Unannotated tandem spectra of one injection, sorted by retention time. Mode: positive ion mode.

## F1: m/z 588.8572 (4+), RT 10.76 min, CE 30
strong (>30%): 177.1121 199.1251 221.1385
medium (5-30%): 164.1042 168.1069 175.0963 193.0496 199.6267 237.0759 243.1514 265.1647 283.1748 327.2020 371.2273

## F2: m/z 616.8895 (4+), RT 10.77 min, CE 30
strong (>30%): 177.1121 199.1252 221.1384 612.8845
medium (5-30%): 229.6517 243.1517 251.6645 265.1646 273.6777 285.5156 608.6282 608.8799 612.6347 613.1356

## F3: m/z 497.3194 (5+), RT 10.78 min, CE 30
strong (>30%): 177.1121 199.1252 221.1385
medium (5-30%): 175.0961 190.1198 199.6268 207.6390 229.6517 243.1515 265.1643 273.6781 283.1751 300.1913 490.5088

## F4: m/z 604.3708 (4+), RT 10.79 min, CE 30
strong (>30%): 177.1121 199.1251 221.1386
medium (5-30%): 168.1068 175.0965 180.1015 190.1192 199.6269 221.6406 243.1515 251.6638 265.1647 283.1752 327.2005

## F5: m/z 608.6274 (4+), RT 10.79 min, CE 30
strong (>30%): 177.1120 180.1018 199.1251 221.1384 303.1705 484.2439
medium (5-30%): 193.0495 229.6517 237.0756 243.1513 251.6648 265.1649 325.1277 353.1234

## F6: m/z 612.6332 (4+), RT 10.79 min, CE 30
strong (>30%): 177.1122 193.0494 199.1249 221.1384 237.0758 281.1017
medium (5-30%): 175.0963 229.6519 238.0790 243.1515 251.6647 265.1650 273.6776 283.1741

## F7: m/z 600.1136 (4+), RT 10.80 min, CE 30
strong (>30%): 177.1121 199.1252 221.1387
medium (5-30%): 168.1071 175.0962 190.1202 193.0494 199.6269 221.6401 237.0757 243.1513 265.1640 283.1739 327.2017

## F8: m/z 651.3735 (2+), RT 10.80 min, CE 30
strong (>30%): 133.0858 193.0494 237.0757
medium (5-30%): 110.0361 149.0233 177.1120 221.1383 238.0793 281.1018 325.1284 642.8620 643.3633 651.3752 1048.6444

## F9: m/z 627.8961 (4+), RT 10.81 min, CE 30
strong (>30%): 177.1120 199.1252 221.1385 623.8908
medium (5-30%): 207.6385 229.6516 237.0759 243.1513 251.6645 273.6774 619.6349 619.8848 623.6407 624.1421

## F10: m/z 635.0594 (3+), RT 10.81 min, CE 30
strong (>30%): 133.0858 177.1120 193.0495 237.0757 635.0605
medium (5-30%): 199.1251 205.1071 221.1384 229.6519 243.1512 243.6501 620.0538 620.3886 629.3846

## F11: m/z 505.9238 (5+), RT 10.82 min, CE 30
strong (>30%): 177.1121 199.1251 221.1385
medium (5-30%): 207.6385 229.6520 243.1515 251.6642 265.1646 270.8394 273.6782 283.1755 295.6907 317.7047 499.5138

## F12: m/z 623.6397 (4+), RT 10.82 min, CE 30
strong (>30%): 177.1120 199.1252 221.1385
medium (5-30%): 175.0964 207.6384 221.6398 229.6517 243.1515 251.6643 265.1640 270.8396 273.6775 283.1748 300.1911

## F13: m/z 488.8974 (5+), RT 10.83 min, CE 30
strong (>30%): 177.1120 199.1253 221.1383
medium (5-30%): 168.1067 175.0965 177.6133 190.1201 197.6252 199.6256 243.1522 265.1645 283.1749 327.2018 415.2536

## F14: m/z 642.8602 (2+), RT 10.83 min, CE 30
strong (>30%): 89.0597 133.0858 193.0494 237.0756
medium (5-30%): 110.0361 149.0233 177.1120 221.1380 238.0790 281.1021 1048.6476
weak (<5%): 229.6513 325.1283 369.1546

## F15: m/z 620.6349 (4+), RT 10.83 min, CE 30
strong (>30%): 177.1120 199.1249 221.1384 237.0755 616.3784
medium (5-30%): 193.0496 229.6515 243.1511 251.6645 281.1020 325.1276 616.1282 616.6310 620.6346

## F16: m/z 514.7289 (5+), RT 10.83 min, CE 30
strong (>30%): 177.1120 199.1252 221.1385
medium (5-30%): 199.6265 207.6380 229.6518 243.1516 251.6646 265.1641 270.8388 283.1755 507.9215 508.1186 508.3213

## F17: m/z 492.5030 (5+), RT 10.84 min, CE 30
strong (>30%): 177.1120 199.1252 221.1386
medium (5-30%): 175.0965 205.1067 221.6401 229.6515 243.1515 243.6505 265.1646 265.6619 283.1761 650.0699 650.4011

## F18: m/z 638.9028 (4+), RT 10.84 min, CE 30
strong (>30%): 177.1120 199.1250 221.1384 634.8976 635.1475
medium (5-30%): 207.6384 229.6518 243.1514 251.6645 265.1647 273.6780 630.6408 634.6484 635.3969

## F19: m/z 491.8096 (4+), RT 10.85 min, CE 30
strong (>30%): 177.1120 199.1252 221.1383
medium (5-30%): 146.0936 155.0992 168.1069 205.1069 243.1518 243.6496 265.6630 283.1759 591.3635 635.3890 650.0710

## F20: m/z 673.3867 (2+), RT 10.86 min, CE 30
strong (>30%): 133.0858 193.0494 237.0757
medium (5-30%): 110.0362 149.0233 177.1121 194.0528 238.0791 281.1019 325.1288 369.1544 664.8745 665.3752 673.3880

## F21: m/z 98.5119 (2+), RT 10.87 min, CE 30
strong (>30%): 67.9938 81.0701
medium (5-30%): 53.0392 55.0549 57.9355 70.0657 71.0495 72.9374 79.0546 87.0041 90.9476 98.5117 113.9637 131.9741

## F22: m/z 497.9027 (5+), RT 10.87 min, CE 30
strong (>30%): 177.1120 199.1250 221.1385
medium (5-30%): 175.0962 177.6138 190.1196 199.6265 221.6392 243.1515 265.1644 283.1748 309.1888 327.2014 371.2277

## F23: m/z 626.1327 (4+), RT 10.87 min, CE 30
strong (>30%): 177.1120 199.1253 221.1384 265.1641
medium (5-30%): 175.0961 207.6383 221.6400 229.6510 243.1515 243.6531 251.6653 283.1747 285.5151 353.2172

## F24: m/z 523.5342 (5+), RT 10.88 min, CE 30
strong (>30%): 199.1251 221.1385 243.1516
medium (5-30%): 229.6517 251.6646 265.1646 270.8401 273.6778 283.1754 285.5151 295.6917 516.7248 516.9252 520.3320

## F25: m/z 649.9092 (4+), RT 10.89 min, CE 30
strong (>30%): 199.1253 221.1386 229.6517 243.1517 251.6644 273.6779 641.6500 645.6551 645.9049 646.1547
medium (5-30%): 237.0755 265.1649 646.4044 649.9097

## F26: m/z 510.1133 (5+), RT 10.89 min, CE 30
strong (>30%): 177.1122 199.1254 221.1385
medium (5-30%): 177.6138 178.1156 190.1201 199.6268 221.6399 229.6507 243.1517 265.1653 283.1753 327.2007 353.2172

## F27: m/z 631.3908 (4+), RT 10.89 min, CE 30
strong (>30%): 177.1121 221.1384 627.1346 627.3860 627.6379
medium (5-30%): 175.0963 199.1250 229.6513 243.1511 251.6651 265.1648 273.6770 622.8782 631.3940

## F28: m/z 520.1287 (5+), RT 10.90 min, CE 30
strong (>30%): 199.1249 221.1384 229.6513 243.1518 265.1644
medium (5-30%): 199.6270 207.6386 221.6407 251.6644 270.8399 273.6774 283.1750 285.5146 309.1909

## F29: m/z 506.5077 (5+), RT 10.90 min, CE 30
strong (>30%): 177.1120 199.1252 207.0653 221.1385
medium (5-30%): 175.0966 177.6140 190.1197 199.6265 208.0681 243.1515 265.1644 283.1750 327.2021 489.2334

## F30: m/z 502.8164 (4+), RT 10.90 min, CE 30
strong (>30%): 177.1120 199.1250 221.1386
medium (5-30%): 146.0940 155.0988 205.1074 229.6520 243.1512 243.6500 265.1644 265.6624 287.6749 635.3879 679.4149

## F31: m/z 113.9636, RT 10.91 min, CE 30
strong (>30%): 67.9595 67.9636 97.4265
medium (5-30%): 57.3076 64.2101 75.3725

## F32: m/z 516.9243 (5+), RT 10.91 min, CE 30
strong (>30%): 199.1252 221.1386 265.1656
medium (5-30%): 178.1160 190.1204 199.6268 221.6402 229.6519 237.0762 243.1518 251.6649 270.8402 273.6782 283.1754

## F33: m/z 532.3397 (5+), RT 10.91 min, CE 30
strong (>30%): 199.1254 221.1388 243.1518 525.7299
medium (5-30%): 221.6405 229.6522 251.6645 265.1651 273.6776 283.1754 295.6923 300.1906 525.5294 525.9311

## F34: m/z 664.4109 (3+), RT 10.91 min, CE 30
strong (>30%): 177.1122 193.0495 221.1386 237.0759 658.7369 664.4126
medium (5-30%): 149.0233 199.1250 205.1074 229.6519 251.6647 281.1020 649.7404 659.0713

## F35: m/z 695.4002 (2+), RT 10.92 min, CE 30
strong (>30%): 133.0858 193.0494 237.0756 695.4005
medium (5-30%): 110.0361 149.0233 177.1120 194.0529 238.0791 281.1019 325.1283 369.1543 686.8876 687.3906

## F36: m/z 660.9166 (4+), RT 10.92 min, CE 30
strong (>30%): 199.1252 221.1384 229.6519 243.1513 251.6645 273.6776 652.6533 656.6613 656.9100 657.1613 660.9232
medium (5-30%): 207.6387 265.1644 657.4098

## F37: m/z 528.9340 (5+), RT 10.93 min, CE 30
strong (>30%): 199.1253 221.1385 229.6517 243.1508 265.1644
medium (5-30%): 207.6385 221.6400 251.6641 270.8396 273.6771 283.1758 285.5175 309.1910 353.2172

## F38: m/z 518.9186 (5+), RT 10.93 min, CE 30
strong (>30%): 199.1253 221.1385 243.1516 265.1651
medium (5-30%): 178.1155 190.1199 199.6275 221.6393 229.6521 243.6529 283.1760 327.2021 459.2827 503.3075

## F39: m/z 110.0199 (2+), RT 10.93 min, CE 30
strong (>30%): 97.4273
medium (5-30%): 91.7610 122.5081 175.4834

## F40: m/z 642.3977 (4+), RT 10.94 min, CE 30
strong (>30%): 177.1121 199.1253 221.1385 237.0760 638.1431 638.3926
medium (5-30%): 193.0495 229.6521 243.1517 251.6645 265.1640 634.1357 638.6410 638.8927

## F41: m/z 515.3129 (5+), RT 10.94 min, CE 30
strong (>30%): 177.1121 199.1254 221.1386
medium (5-30%): 177.6134 178.1151 190.1197 199.6266 221.6391 243.1513 265.1646 283.1750 327.2014 371.2268 415.2544

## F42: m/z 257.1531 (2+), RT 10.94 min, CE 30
strong (>30%): 60.0813 85.0285 88.0393 154.5964 162.1126
medium (5-30%): 55.0548 67.0547 69.0703 81.0701 95.0854 105.0698 147.5886 161.6041 168.6120

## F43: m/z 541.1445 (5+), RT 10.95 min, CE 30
strong (>30%): 199.1253 221.1386 243.1516
medium (5-30%): 207.6387 229.6519 251.6649 265.1649 273.6783 283.1752 285.5157 300.1911 317.7047 534.5357 534.7371

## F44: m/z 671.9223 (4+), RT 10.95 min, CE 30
strong (>30%): 199.1254 221.1386 229.6518 237.0764 251.6645 663.6624 667.6688 667.9176 668.1674 668.4205 671.9258
medium (5-30%): 193.0493 243.1514 273.6772

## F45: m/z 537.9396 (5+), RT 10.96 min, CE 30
strong (>30%): 199.1254 221.1387 243.1517 265.1649
medium (5-30%): 207.6388 229.6521 251.6649 273.6775 283.1745 285.5142 295.6924 300.1912 309.1916 317.7038

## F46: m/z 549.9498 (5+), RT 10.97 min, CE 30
strong (>30%): 199.1253 221.1386 243.1517 543.3409
medium (5-30%): 207.6393 229.6519 251.6648 265.1647 273.6786 283.1748 300.1902 317.7035 543.1407 543.5412

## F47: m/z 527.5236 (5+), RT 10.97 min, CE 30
strong (>30%): 199.1254 221.1385 243.1513
medium (5-30%): 190.1198 199.6266 221.6404 229.6514 243.6534 265.1649 283.1736 309.1906 353.2163 371.2287 415.2549

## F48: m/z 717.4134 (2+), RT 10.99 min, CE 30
strong (>30%): 193.0494 237.0757
medium (5-30%): 110.0361 133.0858 149.0233 177.1120 238.0790 281.1018 708.8994 717.4137 1180.7266
weak (<5%): 325.1283 369.1541 709.4031

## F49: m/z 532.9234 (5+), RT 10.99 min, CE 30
strong (>30%): 199.1252 221.1383 243.1515
medium (5-30%): 190.1202 199.6269 207.0653 221.6404 243.6531 265.1651 283.1752 309.1905 327.2016 371.2281 415.2527

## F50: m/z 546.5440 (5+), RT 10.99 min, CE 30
strong (>30%): 199.1251 221.1384 229.6519 243.1512 265.1646
medium (5-30%): 207.6390 251.6644 270.8407 273.6778 283.1754 285.5151 295.6909 300.1911 353.2172

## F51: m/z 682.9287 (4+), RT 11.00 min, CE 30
strong (>30%): 199.1249 221.1385 229.6516 243.1512 674.6652 678.6754 678.9241 679.1768 679.4244 682.9366
medium (5-30%): 207.6385 251.6645 273.6778 283.1752

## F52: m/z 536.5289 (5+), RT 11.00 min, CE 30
strong (>30%): 199.1254 221.1384 243.1514
medium (5-30%): 205.1067 221.6393 229.6517 243.6519 251.6650 265.1648 265.6617 283.1757 327.2022 531.5787 635.3882

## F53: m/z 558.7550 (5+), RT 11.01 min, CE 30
strong (>30%): 199.1253 221.1386 229.6521 243.1516 251.6644 552.1461 552.3463 555.5524
medium (5-30%): 265.1645 283.1749 551.9463 552.5449 555.3531 555.7529

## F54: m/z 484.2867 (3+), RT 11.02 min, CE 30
strong (>30%): 133.0858 193.0495 237.0758
medium (5-30%): 102.0676 110.0362 124.0806 149.0233 177.1123 194.0528 199.1252 221.1380 238.0794 717.4225 717.9131

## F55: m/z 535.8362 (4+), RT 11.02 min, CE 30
strong (>30%): 177.1122 199.1255 221.1386
medium (5-30%): 155.0992 175.0966 205.1073 221.6394 229.6518 243.1516 243.6506 251.6644 265.1647 265.6624 287.6762

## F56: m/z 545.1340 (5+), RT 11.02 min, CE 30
strong (>30%): 199.1254 221.1387 243.1514
medium (5-30%): 190.1203 199.6272 221.6404 229.6517 251.6647 265.1649 283.1756 309.1905 327.2018 371.2271 415.2549

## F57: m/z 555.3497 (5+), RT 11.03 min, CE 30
strong (>30%): 199.1253 221.1386 243.1519
medium (5-30%): 199.6272 207.6392 221.6405 229.6517 251.6652 265.1642 270.8405 273.6772 283.1747 285.5159 300.1914

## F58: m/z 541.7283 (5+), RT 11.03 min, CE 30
strong (>30%): 199.1253 221.1386 243.1517 265.1652
medium (5-30%): 190.1200 199.6272 221.6402 243.6528 251.6645 283.1750 309.1916 327.2017 371.2280 415.2546

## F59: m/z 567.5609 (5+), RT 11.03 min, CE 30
strong (>30%): 199.1254 221.1387 243.1518 251.6654 560.9513 561.1528
medium (5-30%): 207.6385 229.6519 265.1649 273.6778 560.7524 564.1577 564.3571 564.5562

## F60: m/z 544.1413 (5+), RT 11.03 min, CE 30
strong (>30%): 199.1253 221.1387 243.1515
medium (5-30%): 190.1204 207.6388 221.6400 229.6517 265.1646 283.1754 285.5162 327.2011 537.3345 540.7382 540.9384

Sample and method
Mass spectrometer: Thermo Scientific Q Exactive Plus
